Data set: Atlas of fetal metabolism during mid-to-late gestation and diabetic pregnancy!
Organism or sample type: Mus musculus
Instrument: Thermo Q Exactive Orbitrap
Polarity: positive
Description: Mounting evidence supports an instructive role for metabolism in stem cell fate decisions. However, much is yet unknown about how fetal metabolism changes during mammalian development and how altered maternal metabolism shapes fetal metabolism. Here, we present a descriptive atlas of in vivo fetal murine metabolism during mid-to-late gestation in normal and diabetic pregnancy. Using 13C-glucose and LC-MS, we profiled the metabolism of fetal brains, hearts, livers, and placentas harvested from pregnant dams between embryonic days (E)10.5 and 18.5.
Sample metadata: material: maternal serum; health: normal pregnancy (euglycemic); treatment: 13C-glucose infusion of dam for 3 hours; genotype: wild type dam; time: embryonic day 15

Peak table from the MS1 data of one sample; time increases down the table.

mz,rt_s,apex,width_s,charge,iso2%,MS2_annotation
118.0861,38,5.1e5,80,-,-,C5H12NO2+
590.3585,79,2.1e6,12,1,-,
509.2773,79,7.5e5,23,-,-,
532.3532,82,2.9e6,12,1,-,
518.3373,82,5.5e5,12,-,-,
359.4811,82,4.7e5,12,-,-,
328.1985,82,4.1e5,17,3,-,
504.3219,85,1.2e8,17,1,5,
654.3294,85,1.2e7,17,1,8,
487.2948,85,3.4e6,17,1,-,
389.2523,85,2.0e6,17,3,-,
904.5878,85,1.4e6,17,1,27,
973.5828,85,1.4e6,15,1,-,
362.9853,85,1.3e6,15,2,-,
263.6834,85,1.3e6,12,-,-,
990.6093,85,1.2e6,12,1,-,
363.2361,85,1.2e6,12,-,-,
292.1910,85,1.2e6,12,-,-,
334.4776,85,1.1e6,17,-,-,
334.7283,85,1.0e6,17,-,-,
384.5804,85,9.9e5,15,3,-,
292.4418,85,8.7e5,12,-,-,
290.1880,85,8.0e5,17,3,-,
637.3018,85,7.4e5,15,1,-,
672.3399,85,7.0e5,15,1,-,
801.5491,85,6.5e5,17,1,-,
72.7027,85,6.5e5,15,-,-,
504.6236,85,5.9e5,17,-,-,
350.2054,85,5.7e5,20,-,-,
263.9342,85,5.6e5,17,-,-,
433.7810,85,4.7e5,15,-,-,
483.9794,85,4.4e5,31,-,-,
806.5663,88,2.8e7,22,1,18,PC 38:6; C46H80NO8P [M+H]+
768.5659,88,1.3e7,20,1,15,
834.5975,88,8.0e6,22,1,17,PC 40:6; C48H84NO8P [M+H]+
256.8495,88,2.8e6,25,3,-,
351.2419,88,2.3e6,17,3,-,
918.5735,88,2.1e6,20,1,17,
294.8599,88,1.5e6,15,3,-,
89.6178,88,1.5e6,22,-,-,
638.3345,88,1.1e6,20,1,-,
526.3591,88,9.5e5,14,2,-,
89.7293,88,7.2e5,25,-,-,
84.2845,88,7.2e5,14,-,-,
85.3956,88,6.9e5,17,-,-,
445.6344,88,6.7e5,23,3,-,
282.3118,88,6.1e5,25,-,-,
92.7324,88,4.2e5,20,-,-,
336.5665,88,4.1e5,25,3,-,
504.0290,88,3.9e5,17,-,-,
792.5506,88,3.8e5,31,-,-,
804.5509,88,3.6e5,20,-,-,
347.2251,88,3.3e5,12,-,-,
324.6197,88,3.2e5,12,-,-,
758.5664,91,1.3e7,25,1,19,PC 34:2; C42H80NO8P [M+H]+
782.5664,91,9.4e6,22,1,23,
810.5979,91,4.9e6,25,1,18,PC 38:4; C46H84NO8P [M+H]+
766.5510,91,3.6e6,22,1,-,
786.5978,91,3.5e6,28,1,14,
384.7706,91,3.2e6,22,2,-,
310.3091,91,2.5e6,33,1,-,
591.5799,91,2.1e6,25,1,-,
466.1738,91,2.0e6,25,1,-,
300.1975,91,1.9e6,25,2,-,
280.3168,91,1.6e6,22,-,-,
764.5190,91,1.6e6,20,1,-,
293.1897,91,1.3e6,33,2,-,
441.7862,91,1.2e6,26,2,-,
832.5820,91,1.1e6,20,1,-,
434.7785,91,8.5e5,31,2,-,
780.5517,91,8.4e5,20,1,-,
247.2411,91,8.4e5,30,-,-,
583.3750,91,7.9e5,22,2,-,
916.5581,91,5.8e5,22,1,-,
86.9512,91,4.7e5,20,-,-,
279.1583,91,4.6e5,33,-,-,
280.2935,91,4.4e5,22,-,-,
540.4241,91,4.2e5,20,-,-,
432.2364,91,3.7e5,39,-,-,
383.7626,91,3.7e5,33,-,-,
84.3960,91,3.5e5,17,-,-,
405.2717,91,3.4e5,23,-,-,
322.1926,91,3.4e5,25,-,-,
438.3774,91,3.4e5,34,-,-,
724.9640,91,3.2e5,17,2,-,
391.7444,91,3.2e5,15,-,-,
902.5786,91,3.2e5,14,-,-,
282.2276,93,4.0e6,33,-,-,
282.4034,93,3.2e6,33,1,-,
284.2934,93,2.8e6,33,1,-,
282.1478,93,2.3e6,16,-,-,
265.2516,93,2.3e6,33,1,-,
468.1893,93,1.8e6,22,1,-,
280.3877,93,1.8e6,36,1,-,
170.1170,93,1.7e6,33,-,-,
245.2255,93,1.7e6,33,1,-,
280.1340,93,1.4e6,16,-,-,
347.2890,93,1.4e6,30,1,-,
282.2474,93,1.0e6,22,-,-,
70.5688,93,8.8e5,33,-,-,
451.1626,93,8.5e5,22,-,-,
756.5505,93,7.9e5,28,1,-,
282.3034,93,7.6e5,30,-,-,
483.6450,93,7.6e5,28,-,-,
563.1838,93,7.1e5,30,-,-,
416.2262,93,6.6e5,22,-,-,
557.5024,93,5.9e5,33,1,-,
561.3846,93,5.7e5,30,2,-,
599.3883,93,5.3e5,25,-,-,
325.3200,93,5.0e5,28,-,-,
83.0848,93,4.5e5,11,-,-,
281.2151,93,4.3e5,33,-,-,
280.2876,93,4.1e5,27,-,-,
742.5502,93,3.7e5,28,-,-,
224.2002,93,3.6e5,30,-,-,
278.1849,93,3.3e5,36,-,-,
282.2778,96,4.8e8,33,1,2,
280.2625,96,2.8e8,30,1,1,
563.5487,96,2.2e8,30,1,8,
561.5334,96,1.0e8,28,1,-,
297.2888,96,3.3e7,30,1,-,C18H37N2O+
537.5335,96,3.2e7,27,1,8,C34H69N2O2+
299.3044,96,2.6e7,33,1,2,C18H39N2O+
559.5178,96,1.4e7,25,1,-,
263.2360,96,9.4e6,30,1,-,C18H31O+
404.2179,96,5.0e6,27,1,32,
387.1916,96,3.8e6,27,1,13,
668.4630,96,1.1e6,25,1,-,
563.2017,96,9.4e5,33,2,-,
611.5331,96,9.2e5,22,-,-,
267.1216,96,7.9e5,25,-,-,
485.3569,96,6.8e5,22,-,-,
589.5643,96,6.5e5,22,1,-,
70.0649,96,5.5e5,36,-,-,
273.2892,96,4.7e5,27,-,-,
564.7015,96,4.6e5,19,-,-,
140.8854,96,4.6e5,28,-,-,
561.1853,96,4.4e5,22,2,-,
394.3511,96,4.3e5,25,-,-,
135.0800,96,4.2e5,27,-,-,
430.2014,96,4.0e5,19,-,-,
414.2834,96,3.3e5,22,-,-,
404.2054,99,4.5e7,27,1,3,C22H30NO6+
256.2625,99,2.6e7,30,1,2,Palmitamide; C16H33NO [M+H]+
387.1786,99,1.3e7,25,1,4,
298.2729,99,1.2e7,27,1,-,
278.2470,99,1.1e7,27,1,15,
296.2572,99,1.0e7,27,1,-,
535.5178,99,7.3e6,27,1,-,
228.2314,99,3.9e6,27,1,-,
509.5021,99,3.7e6,25,1,-,
282.3253,99,2.7e6,14,1,-,
563.4053,99,1.3e6,30,-,-,
316.2106,99,1.2e6,22,-,-,
282.2911,99,1.0e6,16,-,-,
270.2417,99,9.9e5,25,-,-,
198.1847,99,9.3e5,30,-,-,
282.3410,99,8.7e5,30,-,-,
295.2731,99,7.9e5,30,-,-,
280.2831,99,7.3e5,36,-,-,
282.2425,99,7.2e5,39,-,-,
282.2524,99,6.6e5,30,-,-,
210.1845,99,5.8e5,30,-,-,
83.0848,99,4.7e5,11,-,-,
72.0439,99,4.7e5,16,-,-,
254.2470,99,4.6e5,27,-,-,
609.5180,99,4.3e5,27,-,-,
561.6693,99,4.1e5,22,-,-,
121.0637,99,4.1e5,19,-,-,
212.2001,99,4.1e5,30,-,-,
343.1976,99,3.5e5,31,-,-,
305.2573,99,3.4e5,17,-,-,
181.1216,99,3.3e5,25,-,-,
125.0958,99,3.2e5,31,-,-,
524.3691,102,1.7e7,25,1,5,LPC 18:0; C26H54NO7P [M+H]+
316.2833,102,8.9e6,22,1,-,
314.2676,102,7.0e6,22,1,-,
294.2416,102,5.9e6,25,1,-,
419.1684,102,5.9e6,22,1,5,C22H27O8+
568.3374,102,5.5e6,25,1,9,LPC 22:6; C30H50NO7P [M+H]+
243.1821,102,4.9e6,27,2,-,
544.3377,102,3.9e6,25,1,-,
436.1949,102,3.6e6,22,1,-,
312.2520,102,3.5e6,22,1,-,
420.2000,102,3.5e6,25,1,-,
282.1542,102,3.0e6,33,1,-,
283.1164,102,2.9e6,25,1,-,
310.2363,102,2.5e6,22,1,-,
403.1737,102,2.4e6,25,1,-,
280.2120,102,2.2e6,33,-,-,
292.2258,102,2.1e6,22,1,-,
200.2002,102,2.1e6,25,1,-,
280.1402,102,1.9e6,33,1,-,
481.4710,102,1.8e6,22,1,-,
328.2468,102,1.6e6,22,1,-,
511.5185,102,1.5e6,27,1,-,
526.2907,102,1.4e6,27,1,-,
308.2208,102,9.9e5,22,1,-,
507.4870,102,8.0e5,25,-,-,
283.2304,102,7.8e5,33,-,-,
362.7574,102,7.6e5,19,2,-,
184.1690,102,7.4e5,33,-,-,
119.0483,102,7.2e5,17,-,-,
153.0904,102,6.7e5,36,-,-,
255.1581,102,6.5e5,17,-,-,
91.2862,102,6.0e5,22,-,-,
290.2100,102,5.8e5,22,-,-,
434.1792,102,4.6e5,27,-,-,
479.4552,102,4.5e5,28,-,-,
196.1690,102,4.4e5,33,-,-,
242.2105,102,4.4e5,19,-,-,
268.2261,102,4.3e5,14,-,-,
291.2419,102,4.2e5,19,-,-,
561.3944,102,3.9e5,19,2,-,
345.2735,102,3.8e5,27,-,-,
261.2204,102,3.6e5,30,-,-,
71.0850,102,3.5e5,22,-,-,
418.1844,102,3.5e5,22,-,-,
300.2887,102,3.2e5,22,-,-,
520.3379,104,8.4e6,25,1,-,LPC 18:2; C26H50NO7P [M+H]+
163.1323,104,5.6e6,19,1,-,
282.3315,104,3.6e6,25,1,-,
522.3547,104,2.1e6,25,1,-,
282.2214,104,1.9e6,14,-,-,
401.1579,104,1.8e6,22,1,-,
276.2314,104,1.5e6,25,1,-,
454.2910,104,1.4e6,22,1,-,
242.1741,104,1.1e6,30,-,-,
280.2066,104,1.0e6,19,-,-,
307.2366,104,8.2e5,19,-,-,
272.1848,104,7.3e5,19,-,-,
482.3226,104,7.3e5,27,1,-,
483.4870,104,4.3e5,27,-,-,
271.1770,104,3.4e5,25,-,-,
496.3378,107,3.3e7,22,1,6,LPC 16:0; C24H50NO7P [M+H]+
258.2782,107,5.2e6,22,1,-,
186.1483,107,2.4e6,16,1,-,
212.1639,107,2.0e6,19,1,-,
180.1588,107,1.8e6,19,-,-,
200.1638,107,7.1e5,25,-,-,
360.2001,107,6.3e5,14,-,-,
326.2313,107,5.8e5,22,-,-,
494.3223,107,5.5e5,22,-,-,
172.1689,107,4.5e5,17,-,-,
469.1732,107,4.4e5,14,-,-,
171.1009,107,4.2e5,33,-,-,
248.1636,107,3.7e5,17,-,-,
567.5702,107,3.7e5,17,-,-,
450.1742,107,3.6e5,16,-,-,
228.1950,107,3.6e5,14,-,-,
172.1326,110,1.7e7,31,1,-,C9H18NO2+
241.1901,110,1.3e7,16,1,-,
230.2470,110,1.2e7,16,1,-,
171.1486,110,1.6e6,19,-,-,
109.1012,110,1.0e6,31,-,-,
330.2625,110,1.0e6,25,-,-,
182.1534,110,9.9e5,30,-,-,
221.1639,110,6.7e5,14,-,-,
210.1481,110,5.8e5,33,-,-,
510.3535,110,4.8e5,25,-,-,
199.1435,110,4.1e5,16,-,-,
141.0905,110,3.9e5,34,-,-,
135.1012,113,6.3e6,14,1,4,
229.1902,113,4.1e6,14,1,-,
282.3263,113,2.2e6,14,-,-,
152.1276,113,1.7e6,14,-,-,
363.2150,113,1.5e6,16,1,-,
170.1534,113,1.3e6,19,-,-,
155.1061,113,1.3e6,31,-,-,
280.3839,113,9.1e5,28,-,-,
188.1641,113,8.3e5,11,-,-,
224.1636,113,5.6e5,16,-,-,
344.2261,113,5.1e5,11,-,-,
453.4033,113,3.6e5,19,-,-,
283.2264,113,3.5e5,22,-,-,
292.2105,113,3.3e5,22,-,-,
533.3235,113,3.3e5,14,-,-,
283.4049,113,3.2e5,28,-,-,
190.1433,115,3.4e6,14,1,20,
192.0862,115,2.6e6,14,-,-,
158.1171,115,1.7e6,43,-,-,
215.1746,115,1.6e6,14,-,-,
221.1690,115,1.2e6,40,2,-,
347.2199,115,5.5e5,40,-,-,
228.1587,115,4.9e5,25,-,-,
345.2045,115,4.3e5,28,-,-,
198.1483,115,4.1e5,22,-,-,
186.1118,115,3.7e5,25,-,-,
396.3093,115,3.2e5,17,-,-,
192.1588,118,6.1e8,11,1,-,Triisopropanolamine; C9H21NO3 [M+H]+
201.1590,118,1.4e8,8,1,-,
184.1327,118,9.6e6,8,-,-,
174.1483,118,6.5e6,14,1,-,
256.1298,118,5.7e6,11,-,-,
302.1949,118,4.7e6,11,1,-,
275.1413,118,3.2e6,8,-,-,
156.1378,118,2.2e6,17,-,-,
256.1744,118,1.9e6,11,-,-,
223.1408,118,1.6e6,17,-,-,
193.1561,118,1.5e6,11,-,-,
239.1478,118,1.0e6,11,-,-,
202.1432,118,7.4e5,43,-,-,
193.1910,118,5.6e5,8,-,-,
139.1113,118,4.9e5,28,-,-,
244.1533,118,3.8e5,11,-,-,
143.1062,118,3.6e5,42,-,-,
216.1587,118,3.5e5,28,-,-,
349.2358,118,3.4e5,41,-,-,
200.1446,121,5.0e6,35,-,-,
142.1222,121,1.0e6,56,-,-,
247.1654,121,8.9e5,11,-,-,
192.1706,121,7.6e5,26,-,-,
301.1268,121,5.3e5,29,-,-,
187.1436,124,3.3e6,32,-,-,
282.3288,124,1.6e6,23,-,-,
114.0913,124,1.4e6,14,-,-,
199.1481,124,1.3e6,32,-,-,
282.2212,124,6.5e5,26,-,-,
217.1711,124,4.1e5,32,-,-,
481.4153,124,3.4e5,14,-,-,
327.3357,127,5.5e5,72,-,-,
280.2071,127,4.9e5,17,-,-,
146.1171,127,4.3e5,39,-,-,C7H16NO2+
151.0960,130,1.2e6,12,-,-,
462.2961,130,7.8e5,17,-,-,
304.2597,130,6.9e5,26,1,-,
302.2442,130,5.4e5,26,-,-,
192.1416,130,4.3e5,32,-,-,
198.0520,132,8.1e6,30,1,-,
181.0255,132,4.8e6,33,1,-,
168.1225,132,7.4e5,33,-,-,
206.1381,132,5.0e5,39,-,-,
222.0519,132,4.2e5,46,-,-,
188.1277,138,1.9e6,56,-,-,
208.1537,138,1.2e6,42,1,-,
173.1280,138,5.3e5,39,-,-,
590.3582,138,3.3e5,51,1,-,
342.3100,138,3.3e5,49,-,-,
174.1119,138,3.2e5,77,-,-,
118.0862,141,1.1e6,135,-,-,C5H12NO2+
192.2315,144,5.6e5,24,-,-,
202.1795,151,1.9e6,40,1,-,
194.0805,151,1.0e6,51,1,-,
162.0578,151,6.2e5,50,-,-,
123.0552,154,1.1e7,31,1,-,C6H6N2O [M+H]+
153.0654,160,5.8e6,35,1,-,C7H8N2O2 [M+H]+
148.0422,160,9.1e5,47,-,-,C5H10NO2S+
247.1068,160,6.8e5,47,1,-,
251.1017,160,5.2e5,55,-,-,
180.0650,163,6.7e5,50,1,-,
309.3251,163,4.3e5,54,1,-,
146.0266,166,1.4e6,45,1,5,C5H8NO2S+
158.0807,166,4.4e5,68,-,-,
233.0913,166,3.5e5,48,1,-,
144.0652,169,4.7e5,51,1,-,
190.1068,176,3.7e5,145,-,-,
281.2941,185,4.5e5,51,-,-,
206.0806,188,1.2e6,42,1,-,Indolelactic acid; C11H11NO3 [M+H]+
134.0267,205,9.6e5,33,1,3,
134.0597,205,8.5e5,26,1,-,
220.1172,208,1.2e6,55,1,1,pantothenic acid; C9H17NO5 [M+H]+
239.1381,211,4.0e5,127,-,-,
250.1276,218,3.4e5,42,1,11,
114.0661,227,1.6e7,35,1,-,
132.0652,231,9.2e5,45,1,-,C5H10NO3+
166.0725,231,5.4e5,41,1,-,
166.1065,231,3.1e5,35,1,-,
166.0856,234,2.9e7,13,1,-,C9H12NO2+
158.1171,234,4.4e6,41,1,-,
141.0654,234,5.6e5,41,1,-,C6H9N2O2+
114.0551,234,3.7e5,38,1,-,
229.1538,234,3.5e5,54,1,-,
120.0806,237,3.3e6,32,1,-,C8H10N+
208.1173,237,7.8e5,38,1,12,C8H18NO5+
377.1724,237,3.7e5,28,1,4,
226.0814,237,3.3e5,38,1,-,
181.0522,237,3.3e5,35,1,-,
114.0557,240,3.7e5,22,1,-,
88.0759,244,8.7e5,9,-,-,
137.0804,247,2.8e6,25,1,1,
154.1069,247,9.2e5,25,1,-,
88.0760,253,5.2e6,19,1,-,
104.0707,256,9.9e5,163,-,-,C4H10NO2+
144.1014,259,1.2e7,38,1,-,C7H14NO2+
112.0505,259,1.1e6,26,1,-,
228.0969,259,9.8e5,32,1,-,
343.1882,259,4.0e5,38,1,-,
132.0861,259,4.0e5,13,-,-,
132.1407,259,3.6e5,25,-,-,
209.0913,262,9.9e5,29,1,-,Kynurenine; C10H12N2O3 [M+H]+
217.0674,262,8.1e5,31,1,-,
234.0762,262,6.7e5,162,1,-,
132.0655,262,3.9e5,19,-,-,
132.0842,266,3.9e5,38,-,-,
76.0761,269,3.9e5,29,-,-,
204.1223,272,3.5e7,38,1,1,C9H18NO4+
121.0718,272,1.1e7,38,1,1,
198.0866,275,4.9e5,38,1,-,N-Acetylhistidine; C8H11N3O3 [M+H]+
132.1177,278,5.0e5,41,1,-,
202.1180,278,4.6e5,38,1,58,
